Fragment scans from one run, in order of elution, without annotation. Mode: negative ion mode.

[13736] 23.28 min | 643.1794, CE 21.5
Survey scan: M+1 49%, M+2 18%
88.9808 6
100.9323 21
115.9191 41
134.8548 6
158.9746 100
220.8498 8
249.2635 7
270.1946 7
327.3788 6
449.4321 7

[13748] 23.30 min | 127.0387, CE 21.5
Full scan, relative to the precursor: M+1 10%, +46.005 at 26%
55.0173 9
70.0620 100
83.0487 41
127.0387 20

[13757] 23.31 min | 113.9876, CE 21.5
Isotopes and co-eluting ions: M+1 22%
59.0486 6
68.9943 100
69.9976 90
70.0282 2
71.0125 2
97.9300 10
113.9877 17

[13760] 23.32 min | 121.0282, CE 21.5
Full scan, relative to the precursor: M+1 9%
65.3419 2
66.1126 2
70.2703 8
70.2747 7
89.7526 2
94.0283 4
121.0281 100

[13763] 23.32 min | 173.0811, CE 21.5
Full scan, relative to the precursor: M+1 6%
59.0122 7
99.9242 9
111.0801 63
115.9194 9
116.9271 10
127.1120 5
129.0909 6
129.8779 13
145.0862 3
173.0811 100

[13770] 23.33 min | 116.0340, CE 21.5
73.0280 5
99.9243 100
100.9245 4

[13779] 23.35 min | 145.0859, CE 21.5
83.0487 9
99.0802 4
99.9245 7
100.9322 38
101.0593 9
101.9323 4
115.9194 100
116.9195 11
116.9273 4
145.0858 6

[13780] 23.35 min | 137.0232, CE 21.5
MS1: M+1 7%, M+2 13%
86.0684 10
93.0332 96
103.0850 9
108.0203 24
137.0233 100

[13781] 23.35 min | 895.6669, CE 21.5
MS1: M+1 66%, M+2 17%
70.6601 33
70.6643 100
76.3260 18
161.4218 19
167.6396 16
187.7333 19
229.7222 17
588.9443 21
882.2567 19

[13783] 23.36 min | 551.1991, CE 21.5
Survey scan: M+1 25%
53.0105 2
68.9942 12
112.9842 100
133.1261 2
275.7018 2
315.6853 2
491.1775 2
546.6720 2

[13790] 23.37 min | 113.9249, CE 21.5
57.0330 2
59.0487 4
68.9942 100
69.9976 85
70.0284 2
97.9298 10
113.9249 74

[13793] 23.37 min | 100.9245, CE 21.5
99.9243 35
100.8962 1
100.9027 1
100.9246 43
100.9322 100
100.9442 13
100.9658 1
101.0235 1

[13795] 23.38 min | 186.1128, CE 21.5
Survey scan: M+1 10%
60.9523 2
70.9755 3
70.9797 8
125.0959 59
127.8883 4
139.8881 6
141.9035 3
142.8968 15
158.8923 21
186.1127 100

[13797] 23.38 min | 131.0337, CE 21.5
85.0644 32
87.0436 77
99.9242 36
113.9249 100
131.0335 38

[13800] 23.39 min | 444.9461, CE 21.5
76.0202 89
80.9343 84
95.0165 78
116.0733 85
166.8254 82
232.7889 96
251.9059 90
346.7892 89
397.8849 90
410.3395 100

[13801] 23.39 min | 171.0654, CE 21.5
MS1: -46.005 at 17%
55.9880 8
69.8791 88
109.0644 11
125.0960 7
127.0750 100
127.1114 17
153.0916 8
171.0652 58

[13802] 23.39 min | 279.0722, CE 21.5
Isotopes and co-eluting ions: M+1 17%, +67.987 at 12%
53.1027 31
71.1855 53
71.1905 96
71.1939 78
71.7666 43
129.0180 100
131.3765 34
154.2671 36
204.9402 37

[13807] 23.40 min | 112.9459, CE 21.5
68.9942 100

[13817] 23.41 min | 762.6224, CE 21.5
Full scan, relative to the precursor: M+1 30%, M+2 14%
68.9942 17
70.9471 10
71.8887 2
112.9843 100
253.2414 2
754.2072 3

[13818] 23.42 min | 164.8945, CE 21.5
62.9475 3
93.0333 6
116.0237 4
121.0283 26
149.0081 6
164.8957 100

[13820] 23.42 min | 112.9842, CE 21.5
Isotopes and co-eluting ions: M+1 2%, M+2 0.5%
68.9943 100
112.9842 10

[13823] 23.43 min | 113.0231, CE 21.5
68.9942 100

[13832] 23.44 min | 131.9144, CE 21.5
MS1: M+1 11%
99.9244 8
100.9320 6
115.9194 100

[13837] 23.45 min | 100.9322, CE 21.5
58.9535 1
100.9322 100

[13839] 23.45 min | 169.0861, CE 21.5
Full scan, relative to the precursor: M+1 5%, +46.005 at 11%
55.9394 3
69.0331 3
71.0488 9
82.9377 3
91.1226 3
97.0644 7
123.0800 5
125.0598 6
125.0958 100
169.0861 41

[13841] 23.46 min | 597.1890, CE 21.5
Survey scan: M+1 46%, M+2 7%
53.0103 2
100.9322 19
112.9842 14
115.9194 40
127.1049 2
158.9745 100
437.5276 2
488.2484 2
559.7746 3

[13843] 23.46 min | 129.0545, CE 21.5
50.0244 21
70.8822 51
70.8865 96
73.1071 21
85.0280 100
99.9243 88
101.0229 25
129.0545 27

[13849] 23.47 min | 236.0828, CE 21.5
91.9297 29
103.9188 26
161.8936 13
174.0092 25
176.0245 100
178.0401 97
190.9276 15
203.9402 19
204.9397 19
236.0826 32

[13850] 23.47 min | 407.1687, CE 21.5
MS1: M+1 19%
68.9941 8
71.1850 9
71.1902 17
71.1936 13
79.2563 6
100.4666 7
112.9842 100
121.4690 5
123.1857 6
246.4057 6

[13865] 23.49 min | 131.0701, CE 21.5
53.0268 13
69.0333 13
72.9432 11
85.0643 40
87.0438 100
99.9243 38
113.0227 16
113.9249 89
131.0701 86

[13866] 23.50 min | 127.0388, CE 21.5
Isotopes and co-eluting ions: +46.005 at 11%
83.0487 100
104.9043 25
112.1421 23
127.0388 61

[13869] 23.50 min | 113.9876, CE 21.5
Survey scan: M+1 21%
58.9246 2
59.0487 6
68.9942 100
69.9976 90
70.9701 3
90.0701 2
97.9299 9
113.9876 19

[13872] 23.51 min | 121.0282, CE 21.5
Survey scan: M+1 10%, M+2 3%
60.5387 2
66.5561 1
70.7070 2
70.8239 10
82.8643 2
94.0285 3
121.0282 100

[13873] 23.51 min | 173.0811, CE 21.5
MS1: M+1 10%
59.0123 4
99.9246 4
111.0802 61
115.9189 3
116.9273 4
127.1121 2
129.0540 2
129.0906 7
129.8781 6
173.0810 100

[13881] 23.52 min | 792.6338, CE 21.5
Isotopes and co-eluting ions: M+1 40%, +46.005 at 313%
68.9942 11
112.9842 100
154.1545 4
418.6696 3
585.2095 4
656.9920 3
770.4325 4

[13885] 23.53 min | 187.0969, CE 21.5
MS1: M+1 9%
125.0959 51
126.0992 3
142.8970 2
143.1064 2
143.8982 2
158.8923 2
159.8930 4
169.0849 2
187.0969 100

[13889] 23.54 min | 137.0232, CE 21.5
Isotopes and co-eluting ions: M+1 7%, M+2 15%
65.0337 12
73.9364 13
78.0210 13
93.0333 100
102.0271 12
105.0358 13
137.0233 83

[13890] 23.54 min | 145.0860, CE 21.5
52.9274 4
83.0489 30
94.8586 4
99.0802 17
100.9321 32
101.0593 39
101.9331 5
115.9194 100
116.9189 9
145.0855 29

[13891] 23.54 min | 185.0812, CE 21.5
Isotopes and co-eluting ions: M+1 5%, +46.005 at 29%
53.0064 8
123.0800 11
125.0956 23
138.8890 14
139.8890 11
140.8986 18
141.0911 100
156.8935 23
185.0815 87

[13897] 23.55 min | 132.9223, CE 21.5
92.9855 2
100.9323 4
113.0985 3
115.9194 100
116.9184 3
132.9221 18

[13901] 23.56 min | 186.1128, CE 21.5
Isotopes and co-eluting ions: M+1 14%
53.9574 2
55.0672 3
125.0958 69
142.0954 3
146.1832 3
146.9808 3
158.8912 4
186.1126 100

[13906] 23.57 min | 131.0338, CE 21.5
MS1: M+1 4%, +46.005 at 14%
76.0435 13
85.0642 50
87.0437 100
129.0476 15
131.0336 62

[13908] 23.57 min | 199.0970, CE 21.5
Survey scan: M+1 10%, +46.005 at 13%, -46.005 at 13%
51.9169 12
69.9223 49
69.9267 100
71.0675 13
110.9417 19
152.9144 19
155.0707 14
155.1068 64
156.8936 51
199.0964 82

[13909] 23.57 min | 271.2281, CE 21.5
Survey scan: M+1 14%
125.0760 4
271.2279 100

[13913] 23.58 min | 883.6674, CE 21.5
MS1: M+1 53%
86.0579 83
127.9902 75
164.0809 98
178.9833 80
366.3007 100
470.6881 78
590.7350 96

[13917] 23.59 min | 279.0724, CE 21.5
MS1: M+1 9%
69.9800 18
69.9841 100
129.0179 41
161.1874 11

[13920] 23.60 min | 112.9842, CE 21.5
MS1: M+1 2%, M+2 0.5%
68.9943 100
112.9842 11

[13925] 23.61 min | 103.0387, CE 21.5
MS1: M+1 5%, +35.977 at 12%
57.0331 100
59.0124 7
59.0486 22
103.0386 38

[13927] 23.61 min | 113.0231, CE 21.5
59.0487 2
68.9943 100

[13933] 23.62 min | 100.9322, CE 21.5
99.9245 34
100.9244 37
100.9321 100
100.9442 14
100.9663 10
101.0228 10

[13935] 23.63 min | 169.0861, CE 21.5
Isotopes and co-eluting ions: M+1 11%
55.0070 3
70.8765 15
71.0487 7
125.0595 7
125.0959 100
169.0861 44

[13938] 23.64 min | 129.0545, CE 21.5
50.7527 22
70.6584 20
71.1892 100
71.1933 37
85.0280 99
129.0542 47

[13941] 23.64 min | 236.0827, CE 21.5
88.9315 8
91.9300 22
103.9188 20
107.9252 9
145.9291 9
174.0088 21
176.0242 89
178.0401 100
185.8936 8
236.0832 13

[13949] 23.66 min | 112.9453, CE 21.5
68.9943 100

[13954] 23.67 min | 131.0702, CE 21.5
67.9782 9
85.0643 25
87.0437 100
113.0231 12
113.9254 19
131.0701 49

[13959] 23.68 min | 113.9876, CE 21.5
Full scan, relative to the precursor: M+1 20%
59.0487 4
68.9943 100
69.9976 83
97.9299 5
113.9878 14

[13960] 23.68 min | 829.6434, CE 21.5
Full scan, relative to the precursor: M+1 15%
279.2331 50
280.2364 72
281.2393 41
282.2415 7
367.3579 7
368.3619 18
369.3640 16
370.3675 8
566.4097 5
829.6414 100

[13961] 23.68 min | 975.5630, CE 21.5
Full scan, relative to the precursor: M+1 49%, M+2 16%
535.2137 13
551.2098 5
565.4083 8
579.2031 51
621.3154 9
623.3372 28
639.3327 12
667.3270 100
883.5505 55
975.5563 11

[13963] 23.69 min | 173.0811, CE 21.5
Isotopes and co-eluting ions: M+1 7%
59.0123 6
111.0802 62
127.1117 4
129.0544 4
129.0911 6
167.8947 2
173.0811 100

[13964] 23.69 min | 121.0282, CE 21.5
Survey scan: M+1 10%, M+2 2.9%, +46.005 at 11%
70.3897 8
70.3941 15
94.0283 4
105.3675 3
121.0282 100

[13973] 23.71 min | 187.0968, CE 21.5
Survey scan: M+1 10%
125.0595 1
125.0958 48
126.0994 3
158.8920 2
159.8928 1
169.0866 2
187.0968 100

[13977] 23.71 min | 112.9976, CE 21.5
68.9943 100

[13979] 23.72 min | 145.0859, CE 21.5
83.0487 35
99.0799 13
99.9243 7
100.9322 26
101.0593 40
101.9321 6
115.9194 100
116.9194 9
116.9270 6
145.0858 25

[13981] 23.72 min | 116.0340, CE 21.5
72.0439 10
73.0281 19
98.0232 11
99.9244 100
116.0342 7

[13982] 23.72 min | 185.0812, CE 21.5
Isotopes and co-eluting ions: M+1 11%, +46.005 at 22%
123.0800 21
125.0960 24
140.8990 13
141.0909 100
156.8941 24
185.0812 79

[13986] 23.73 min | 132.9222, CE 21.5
100.9322 6
115.9194 100
116.9195 4
132.9222 18

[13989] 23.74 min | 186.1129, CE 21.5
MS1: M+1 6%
125.0959 55
158.8915 2
172.2152 2
186.1126 100

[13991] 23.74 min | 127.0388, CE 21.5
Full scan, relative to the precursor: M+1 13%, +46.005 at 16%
70.8838 100
83.0488 76
120.9237 16
127.0387 33

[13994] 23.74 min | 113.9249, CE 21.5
59.0487 3
60.0867 2
61.9806 3
68.9942 100
69.9976 83
70.0283 4
97.9297 3
113.9249 32

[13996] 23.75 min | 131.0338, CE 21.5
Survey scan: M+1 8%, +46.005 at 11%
65.9446 10
85.0642 29
87.0438 100
99.9245 11
113.9248 30
131.0335 40

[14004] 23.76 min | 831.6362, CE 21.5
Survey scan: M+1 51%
112.0082 48
112.0175 49
255.2330 63
445.0754 59
681.5035 58
774.0128 58
831.6407 100

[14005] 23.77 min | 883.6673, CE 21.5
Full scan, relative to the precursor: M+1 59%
71.0780 100
165.9535 19
291.9841 21
373.0401 20
451.4024 23
477.7398 20
503.8033 22
615.8063 21
698.1719 22

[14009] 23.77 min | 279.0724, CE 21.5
129.0181 100
140.8727 26
196.8751 24

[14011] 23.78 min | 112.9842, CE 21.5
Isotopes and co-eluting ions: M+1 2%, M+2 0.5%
68.9942 100
112.9842 10

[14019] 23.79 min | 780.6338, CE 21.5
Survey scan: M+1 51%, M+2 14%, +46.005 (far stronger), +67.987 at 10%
68.9942 14
112.9842 100
125.0959 2

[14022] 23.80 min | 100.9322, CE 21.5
99.9244 37
100.9019 1
100.9246 41
100.9322 100
100.9665 2
101.0226 1

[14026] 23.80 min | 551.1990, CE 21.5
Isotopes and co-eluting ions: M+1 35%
68.9899 17
68.9941 49
112.9842 100
117.8675 2
238.1296 3

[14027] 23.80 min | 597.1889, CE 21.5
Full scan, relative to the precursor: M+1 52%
64.0593 4
100.9324 19
112.9841 16
115.9195 49
158.9745 100
196.8562 4
231.8910 4
249.8725 4
260.0591 3
475.3393 4

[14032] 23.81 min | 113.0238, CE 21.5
68.9942 100

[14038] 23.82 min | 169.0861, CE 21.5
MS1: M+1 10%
69.0330 3
71.0421 11
71.0485 10
83.0483 2
97.0642 6
123.0796 3
125.0593 6
125.0958 100
126.0995 4
169.0861 40

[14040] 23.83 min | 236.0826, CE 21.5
87.9234 12
91.9299 27
103.9188 27
174.0088 28
176.0244 85
178.0401 100
186.2065 9
203.9410 16
221.1836 9
236.0837 26

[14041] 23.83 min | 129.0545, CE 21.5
85.0280 100
99.9242 37
101.0229 37
129.0547 38

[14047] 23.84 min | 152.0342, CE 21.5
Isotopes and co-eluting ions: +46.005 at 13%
75.9432 5
91.9299 13
108.0441 11
117.0967 6
152.0342 100

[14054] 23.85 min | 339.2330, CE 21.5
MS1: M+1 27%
163.1115 4
339.2330 100

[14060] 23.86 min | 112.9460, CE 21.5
68.9943 100

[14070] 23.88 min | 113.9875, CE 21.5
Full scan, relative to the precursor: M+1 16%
57.0329 3
59.0486 5
68.9943 100
69.9976 86
97.9299 10
113.9876 16

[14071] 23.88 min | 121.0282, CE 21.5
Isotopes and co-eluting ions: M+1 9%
94.0284 4
113.8938 2
121.0282 100

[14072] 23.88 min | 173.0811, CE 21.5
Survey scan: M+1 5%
59.0124 5
69.0103 2
99.9243 5
111.0801 52
115.9193 8
116.9270 7
129.0909 8
129.8780 17
153.8220 2
173.0810 100

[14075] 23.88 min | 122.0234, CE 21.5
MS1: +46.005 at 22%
58.8291 5
70.2557 43
83.3868 5
94.0282 34
105.1876 4
107.3759 5
122.0235 100

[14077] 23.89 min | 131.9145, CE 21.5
70.0685 12
70.0728 3
99.9244 8
100.9322 5
115.9194 100

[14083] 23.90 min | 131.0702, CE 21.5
62.0211 10
67.9416 8
85.0646 29
87.0436 93
99.9245 52
113.9249 100
127.1120 9
131.0702 63

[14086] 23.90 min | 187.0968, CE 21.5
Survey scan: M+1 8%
71.0763 3
71.0806 3
125.0959 49
126.0990 3
142.8970 9
143.8980 11
158.8918 14
159.8927 16
169.0860 2
187.0968 100

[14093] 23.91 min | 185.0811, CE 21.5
123.0800 11
125.0958 18
131.9766 6
138.8897 13
139.8884 6
140.8667 6
140.8987 71
141.0909 70
156.8937 100
185.0811 56

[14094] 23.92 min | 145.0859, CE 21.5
83.0487 8
99.0801 4
99.9245 5
100.9322 44
101.0593 7
101.9323 3
115.9194 100
116.9195 11
116.9272 3
145.0858 4

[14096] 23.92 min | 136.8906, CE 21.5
70.9938 15
88.9227 3
93.0332 35
93.0445 7
108.8984 4
136.8907 100

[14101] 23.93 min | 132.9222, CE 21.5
100.9323 5
115.9194 100
116.9195 5
132.9222 21

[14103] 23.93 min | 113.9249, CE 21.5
57.0332 3
59.0486 4
68.9943 100
69.9976 92
97.9299 9
113.9249 69

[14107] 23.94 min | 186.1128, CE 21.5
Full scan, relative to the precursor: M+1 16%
57.9741 2
79.9287 2
97.9142 3
125.0959 56
127.8883 3
139.8883 3
141.9039 3
142.8967 12
158.8924 16
186.1128 100

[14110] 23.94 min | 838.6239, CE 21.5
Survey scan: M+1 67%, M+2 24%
100.9322 14
115.9193 41
158.9745 100

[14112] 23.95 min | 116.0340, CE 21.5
73.0281 8
99.9244 100
100.9245 5

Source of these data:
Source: Solanum lycopersicum
Acquired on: Thermo Q Exactive Plus Orbitrap
Treatment: hypoxia (48 h waterlogging)
Method: C30 reversed phase, negative mode
Strain: Moneymaker
Extract: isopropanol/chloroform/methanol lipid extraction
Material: roots
Project: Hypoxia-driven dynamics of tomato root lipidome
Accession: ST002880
